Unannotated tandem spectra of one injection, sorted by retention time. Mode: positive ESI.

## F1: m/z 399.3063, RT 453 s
m/z (Th)	RA
399.3062	999
141.0183	116
123.0082	112
397.2878	81
151.0031	81
169.0133	59
187.0253	25
357.2308	22
117.0713	19
119.0802	15
197.0079	15
147.0863	15
159.0327	15
105.0314	13
299.1454	12
130.0714	12
303.2379	11
353.1961	11
147.1189	10
369.1829	10
199.1544	9
95.0151	9
149.0628	9
337.2641	9
371.2094	9
79.1056	9
89.0611	9
97.1045	9
153.0915	9
336.3980	9
339.2291	8
191.0189	8
85.0301	8
251.1022	8
152.0081	8
282.2744	8

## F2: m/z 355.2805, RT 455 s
m/z (Th)	RA
355.2805	999
353.2060	141
98.9753	124
307.1445	95
173.0650	94
202.1215	93
163.0786	91
133.1051	77
160.0766	77
131.0855	75
147.1145	75
262.1259	75
156.9984	73
233.0267	69
119.0796	68
147.0320	67
119.0659	64
225.0918	63
295.0423	63
227.0522	61
221.1818	60
209.0638	59
309.2132	59
217.0987	59
275.1556	58
226.0988	57
261.2096	57
349.1739	56
165.0540	53
258.1232	53
277.2021	52
143.0346	52
219.0950	50
337.2432	48

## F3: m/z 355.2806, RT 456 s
m/z (Th)	RA
355.2817	999
353.2629	80
158.9218	66
291.1855	61
125.0433	58
183.0762	56
201.1323	56
102.9721	54
171.1355	54
229.0922	54
278.2264	53
173.0614	51
187.0701	51
149.0555	50
237.1872	50
255.1854	50
337.2003	50
109.0773	50
277.1013	49
235.1160	49
339.2345	49
185.0362	47
106.0706	46
257.1201	46
287.1563	45
161.0701	44
187.1421	44
279.1559	42
309.0768	42
323.2478	42
322.2374	42
147.1165	40
349.1568	40
147.0531	39
301.1935	39
261.1657	38

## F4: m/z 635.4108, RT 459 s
m/z (Th)	RA
635.4097	999
633.4144	143
633.4426	109
337.1027	89
338.1065	35
632.4203	22
591.3793	18
184.0718	18
366.1351	16
128.0659	16
319.2239	15
617.4367	13
456.3713	13
349.2376	12
178.1307	12
448.7046	12
279.1852	12
633.3152	11
165.0905	10
560.2623	10
356.1113	10
456.2577	10
631.4348	10
592.3867	10
191.1703	9
89.0582	9
175.1482	9
465.1848	9
613.3320	9
311.1997	9
163.1104	9
369.1337	9
395.2079	9
147.0486	9
336.1979	9
149.0607	8

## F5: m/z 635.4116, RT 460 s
m/z (Th)	RA
635.4105	999
633.4207	307
337.1024	81
632.4189	58
591.3873	49
319.2243	37
355.2791	33
184.0704	32
338.1124	21
547.3661	20
479.2408	18
274.1834	18
233.0641	17
335.7016	17
371.2503	15
633.6209	15
173.1179	14
287.1465	14
365.1360	13
147.1075	13
501.3412	13
632.8741	13
463.2404	13
427.3221	13
277.0954	13
301.2475	13
621.4446	12
601.7614	12
438.1854	12
199.0991	11
226.9540	11
265.0668	11
395.2901	11
576.4095	11
159.1001	11
325.1873	11

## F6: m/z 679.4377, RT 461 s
m/z (Th)	RA
365.1340	999
679.4384	525
337.1025	359
366.1382	209
677.4536	196
338.1068	97
635.4030	48

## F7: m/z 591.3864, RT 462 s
m/z (Th)	RA
591.3851	999
589.3942	284
547.3619	40
337.0999	23
588.4186	21
251.0827	20
543.3321	17
352.2074	17
235.1409	17
200.0788	14
338.1112	13
462.1551	13
369.2592	13
391.3267	12
434.1133	12
193.1233	12
101.0230	12
329.1903	12
293.1356	12
189.0400	11
503.3151	11
181.0389	11
221.1549	11
327.0696	11
161.1303	11
465.3371	11
207.1934	11
277.1747	11
589.3176	11
215.1837	10
355.2829	10
149.0611	10
275.1339	10
322.1273	10
137.0941	10
191.0041	10

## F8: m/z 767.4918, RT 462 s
m/z (Th)	RA
767.4915	999
765.5245	173
707.4916	81
184.0716	63
223.1316	48
723.4653	40
121.1002	38
399.2898	35
123.1153	35
291.1907	33
724.4636	28
461.1978	26
189.0916	25
407.1622	24
561.3324	24
247.2414	24
261.1020	23
493.2102	23
760.1172	23
572.0704	23
180.1014	22
205.0928	22
376.1747	22
648.4255	22
347.2184	22
336.8484	21
301.1738	21
347.1613	21
431.2408	21
595.3007	21
193.1171	21
582.4880	21
221.2251	21
610.7709	21
725.4700	21
639.3841	20

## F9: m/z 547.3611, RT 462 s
m/z (Th)	RA
547.3570	999
545.3651	441
337.1055	286
529.3785	82
338.1096	77
487.3556	75
233.0674	68
503.3220	54
251.0822	50
488.2449	43
146.1202	39
295.0101	39
459.2983	38
237.2187	37
164.0360	36
296.6954	34
433.2866	34
121.0989	34
279.1634	33
289.1616	32
229.1090	31
545.3110	31
466.4032	30
377.1828	30
189.1639	29
359.2648	29
177.1080	28
284.2899	28
362.2204	28
389.2482	28
275.1096	28
401.0955	28
453.3600	28
119.0845	28
233.1163	28
220.0061	27

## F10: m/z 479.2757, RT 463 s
m/z (Th)	RA
219.0043	999
137.0005	500
191.0096	320
133.0865	271
200.9947	157
89.0590	113
283.1733	94
237.0179	85
147.0214	77
220.0082	64
163.0157	55
155.0093	50
275.0684	50
172.9998	49
175.0149	47
177.1116	45
293.0797	35
193.0612	34
195.1225	34

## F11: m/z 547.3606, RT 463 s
m/z (Th)	RA
547.3618	999
545.3680	527
337.1005	195
311.2592	85
233.0742	70
503.3254	66
338.1065	48
345.2375	36
251.0767	34
261.1096	34
362.2336	31
409.3401	31
544.8343	30
254.0925	30
487.3524	28
371.2466	28
193.1216	28
361.2340	27
107.0837	27
172.0909	27
441.2029	26
213.1305	26
329.2093	26
329.7089	25
507.2873	25
251.1507	24
254.0123	24
416.8151	24
516.3997	24
248.1260	23
449.9606	23
127.1337	23
383.0743	23
189.1257	23
147.1144	22
274.1564	22

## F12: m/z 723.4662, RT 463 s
m/z (Th)	RA
723.4659	999
721.4926	188
679.4255	38
325.1886	30
663.4601	29
720.4993	25
355.2722	22
291.2381	21
193.1270	21
397.2130	19
319.8838	19
464.7366	19
658.6611	19
227.1274	19
663.0286	18
89.0578	18
680.4462	17
337.1076	17
109.0995	16
307.1311	16
171.0998	16
213.1206	16
502.2599	16
351.2612	16
720.4497	15
438.7509	15
409.1602	15
433.2495	15
443.2094	15
343.2242	15
617.3364	15
675.4000	15
381.3548	14
235.1259	14
303.0895	14
385.1759	14

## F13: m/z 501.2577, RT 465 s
m/z (Th)	RA
501.2557	999
445.1911	174
443.3336	173
499.3573	173
327.1214	170
105.0332	169
319.1376	165
371.1262	151
401.2238	150
459.3004	140
443.2361	118
351.1587	116
345.7433	108
183.1015	103
343.1166	98
186.9380	96
215.0464	96
145.0767	93
399.1907	90
403.2118	89
423.2854	88
215.0094	86
315.1266	84
259.1168	83
87.0445	82
153.1268	82
151.0740	80
214.9166	78
428.1832	77
97.1013	76
269.2134	76
275.1067	76
168.1465	75
370.2709	75
343.1405	74
369.1864	73

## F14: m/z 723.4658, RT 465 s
m/z (Th)	RA
723.4659	999
721.5004	449
679.4294	131
355.2819	121
184.0745	69
663.4676	67
276.2044	53
325.1901	49
720.4387	47
373.2343	43
151.1091	37
423.1615	37
521.3661	37
399.3204	36
226.1754	36
680.4335	35
269.1349	35
547.3047	34
471.2399	33
359.7885	32
544.4127	32
560.4984	31
356.2758	31
227.1354	31
531.6623	31
362.2827	30
530.3067	30
545.4113	30
400.3124	29
533.3356	29
261.2140	28
226.0895	28
293.2047	28
347.2202	27
277.1186	27
401.2375	27

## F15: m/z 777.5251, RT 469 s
m/z (Th)	RA
445.2311	999
355.2807	759
446.2344	195
356.2838	139
389.1676	31

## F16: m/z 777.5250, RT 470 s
m/z (Th)	RA
445.2305	999
355.2809	789
446.2334	193
356.2838	176
389.1689	46

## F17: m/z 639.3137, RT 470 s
m/z (Th)	RA
325.1974	999
337.1035	743
326.2032	201
338.1053	147

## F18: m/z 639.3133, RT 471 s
m/z (Th)	RA
325.1977	999
337.1032	616
326.1996	152
338.1066	127
636.4294	33

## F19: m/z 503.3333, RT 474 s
m/z (Th)	RA
501.3695	999
501.3416	821
503.3362	439
485.3156	70
501.2614	56
275.1055	49
486.3293	46
107.0860	44
501.4753	44
379.2250	40
268.1639	39
463.2468	38
164.9188	38
459.2914	37
217.1421	36
137.0618	35
487.3268	35
202.9506	35
221.1522	34
207.0541	33
345.2787	33
305.1239	32
459.1985	32
448.1985	31
135.0811	30
355.2045	30
139.0018	30
270.1909	30

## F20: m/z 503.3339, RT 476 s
m/z (Th)	RA
501.3748	999
503.3360	403
309.1646	118
485.3303	78
235.1028	72
443.3369	67
444.3239	50
501.2619	49
231.0786	43
133.0332	40
415.2603	40
345.2321	39
459.2991	36
310.1761	35
486.3356	34
230.1913	31
137.0998	31
500.3761	30

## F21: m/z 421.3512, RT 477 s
m/z (Th)	RA
152.9942	999
180.9890	985
162.9798	524
134.9842	376
106.9879	77
198.9968	50
163.9827	34

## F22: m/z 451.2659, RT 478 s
m/z (Th)	RA
451.2659	999
149.0590	112
125.0540	100
180.0764	98
345.2312	86
395.2083	77
137.0861	69
183.1340	67
108.0858	66
207.1583	59
247.1624	59
395.1411	58
239.1470	58
247.2539	56
164.9135	56
147.0494	55
261.1099	55
227.1652	54
209.0518	53
93.0678	52
251.1363	48
282.1433	48
199.1684	46
215.2459	46
133.1034	46
151.1440	45
145.1019	45
396.1896	45
261.1833	44
280.1981	44
397.1699	44
393.2111	43
299.1964	41
241.0029	41
433.3661	41
151.0951	40

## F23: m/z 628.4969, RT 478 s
m/z (Th)	RA
337.1009	999
325.1964	988
338.1033	419
261.1089	392
409.1292	300
177.1131	274
507.1989	217
326.2014	202
149.0615	154
133.0882	139
396.3633	127
411.3647	126
311.2556	125
415.2581	119
395.3674	114
135.1188	97
339.1108	93
197.2276	89
105.0311	88
626.4233	81
431.3495	77
123.1125	75
382.3589	73
95.0885	72
437.2775	67
411.1318	64
213.1579	62
117.0940	61
611.4561	60
312.2635	59
409.3471	59
221.1349	58
262.1169	58
367.3069	56
341.2917	56
314.2808	55

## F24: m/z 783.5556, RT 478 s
m/z (Th)	RA
355.2809	999
451.2642	238
356.2838	178
184.0733	96
452.2657	73

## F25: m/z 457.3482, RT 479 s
m/z (Th)	RA
457.3478	999
189.1605	175
455.3298	104
243.1730	73
229.1548	72
233.1550	64
215.1430	63
230.1606	56
189.1277	45
441.3095	45
215.1109	43
207.0629	41
437.3278	38
191.1061	37
105.0301	36
433.2639	34
134.1045	33
211.1480	32
399.3077	32
203.1424	31
389.2572	29
324.2903	29
181.0679	29
247.1648	29
275.1114	29
207.1750	28
102.0537	28
143.0655	27
147.1174	27
231.1723	26
151.0314	26
133.1022	25
247.1309	25
171.1146	25
173.1335	25
125.1481	24

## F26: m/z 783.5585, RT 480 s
m/z (Th)	RA
355.2808	999
451.2664	277
356.2823	209
184.0741	200
497.2648	156
452.2666	70
498.2746	41
593.3641	40
445.2307	37

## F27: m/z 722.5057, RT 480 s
m/z (Th)	RA
722.5054	999
337.1014	218
407.1785	169
355.2828	166
719.4304	165
184.0697	152
338.1118	68
165.0864	66
497.2624	66
397.3528	62
475.7097	61
267.1541	59
235.0985	59
289.1817	57
338.1321	55
193.0857	54
546.2403	54
198.0703	54
309.1692	54
465.2769	54
245.1379	53
244.1588	52
433.1905	50
349.2473	49
227.1340	48
195.0992	47
107.0898	46
399.3026	46
525.4523	46
119.0914	46
563.3444	46
235.2426	45
329.2271	45
299.1962	45
261.1085	44
311.2556	43

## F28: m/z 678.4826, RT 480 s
m/z (Th)	RA
365.1332	999
337.1028	513
678.4836	365
366.1349	188
184.0729	143
338.1075	72
355.2777	50

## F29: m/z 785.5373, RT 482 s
m/z (Th)	RA
497.2703	999
184.0724	405
498.2745	348
355.2819	142
445.2318	90
499.2790	70
441.2095	34
311.2517	31

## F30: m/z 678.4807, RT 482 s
m/z (Th)	RA
365.1337	999
337.1029	429
678.4852	278
366.1400	234
338.1079	82
184.0724	80
631.3884	31

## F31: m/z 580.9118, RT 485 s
m/z (Th)	RA
133.0866	999
567.4469	797
371.2288	646
177.1121	639
337.1024	412
265.1642	322
221.1387	296
579.3521	293
397.3413	288
89.0615	271
197.2281	271
329.3036	265
285.2779	223
233.1759	214
267.1239	194
447.2858	161
117.0893	158
575.3864	151
127.1498	146
267.1570	144
311.1464	134
265.1404	133
175.1319	126
389.1609	121
355.2763	116
398.3578	116
363.3619	113
401.3326	107
365.1415	101
415.2716	101
283.2713	101
217.0399	97
291.7362	97
483.3630	97
578.4202	95
141.1701	93

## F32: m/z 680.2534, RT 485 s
m/z (Th)	RA
365.1349	999
337.1032	508
366.1361	218
677.4763	94
338.1064	77
678.4775	66

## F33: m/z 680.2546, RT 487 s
m/z (Th)	RA
365.1344	999
337.1044	415
366.1378	266
338.1087	110
677.4834	87
678.4792	54
367.1429	32

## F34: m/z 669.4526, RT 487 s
m/z (Th)	RA
365.1335	999
355.2829	508
325.1976	300
366.1376	240
655.4998	226
177.1092	150
663.9245	117
133.0841	112
663.4132	97
337.1031	95
329.3041	93
356.2892	75
326.1949	74
99.1186	73
221.1379	72
415.2528	69
459.2755	67
285.2793	66
184.0685	65
175.0949	64
601.4106	59
666.4659	57
661.4431	57
197.2236	52
353.0826	51
309.1869	51
241.2477	50
246.1339	49
457.1552	49
656.5154	46
669.4519	46
117.0875	45
165.1294	45
536.3287	40
89.0601	39
243.1063	39

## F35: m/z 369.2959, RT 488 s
m/z (Th)	RA
369.2943	999
256.3001	152
303.1862	103
145.0893	96
251.0815	96
353.2419	93
347.2428	91
82.0813	87
293.1711	79
121.0939	78
217.0716	77
132.9785	73
164.9159	73
156.1757	72
254.2920	64
267.1701	64
252.1754	59
367.3579	59
213.1315	55
210.0545	52

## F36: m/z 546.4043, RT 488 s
m/z (Th)	RA
546.4060	999
337.1070	295
95.0483	39
311.2616	36
267.1151	33
131.0641	32
258.1193	31
375.2790	31
289.1401	30
349.1992	28
268.1203	27
318.8430	27
377.2381	27
419.2855	27
123.0463	26
92.0699	26
375.1779	26
165.0546	25
345.2185	25
542.8372	25
451.3241	25
338.1040	25
503.3445	25
161.0986	24
133.0948	24
355.2710	24
268.1662	24
278.1738	23
296.1605	23
321.1092	23
477.2349	23
409.2892	22
480.2844	22
105.0786	22
203.1151	22
261.1098	22

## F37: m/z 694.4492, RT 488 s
m/z (Th)	RA
355.2794	999
337.1016	455
184.0728	432
691.4938	298
691.4633	212
407.1796	178
369.2339	151
692.4518	142
177.1109	130
311.2516	130
232.1293	126
305.2088	126
189.1092	124
367.1117	121
301.0953	119
323.1331	108
131.0872	106
692.4934	106
411.1414	105
227.1339	103
629.2331	100
660.2726	99
164.0651	95
514.4595	95
95.0828	93
587.2285	88
611.2817	86
499.1900	82
356.2821	81
155.0911	79
393.1991	79
414.0981	79
519.3154	79
85.0923	79
309.1964	79
436.2515	79

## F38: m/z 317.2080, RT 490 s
m/z (Th)	RA
105.0325	999
149.0599	868
150.0572	105
106.0343	71
285.1880	57
97.0188	57
77.0419	49
145.0881	49
105.0669	46
109.0992	46
123.0812	46
233.0592	45
97.0942	45
97.0645	38
201.0402	37
213.1161	37

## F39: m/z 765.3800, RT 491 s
m/z (Th)	RA
451.2634	999
452.2680	233
337.1037	178
184.0746	34
453.2649	30

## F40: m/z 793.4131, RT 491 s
m/z (Th)	RA
451.2635	999
365.1335	356
452.2667	195
369.2961	88
366.1389	81
337.1077	67
184.0732	44
124.9966	42
135.1162	38
479.2665	32
791.4986	31

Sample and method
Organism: Homo sapiens
MS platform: maXis
Study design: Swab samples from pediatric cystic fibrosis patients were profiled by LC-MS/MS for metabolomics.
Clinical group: pediatric cystic fibrosis
Method: maXis LC-MS/MS
Title: Pediatric CF samples
Tags: Cystic fibrosis, pediatric
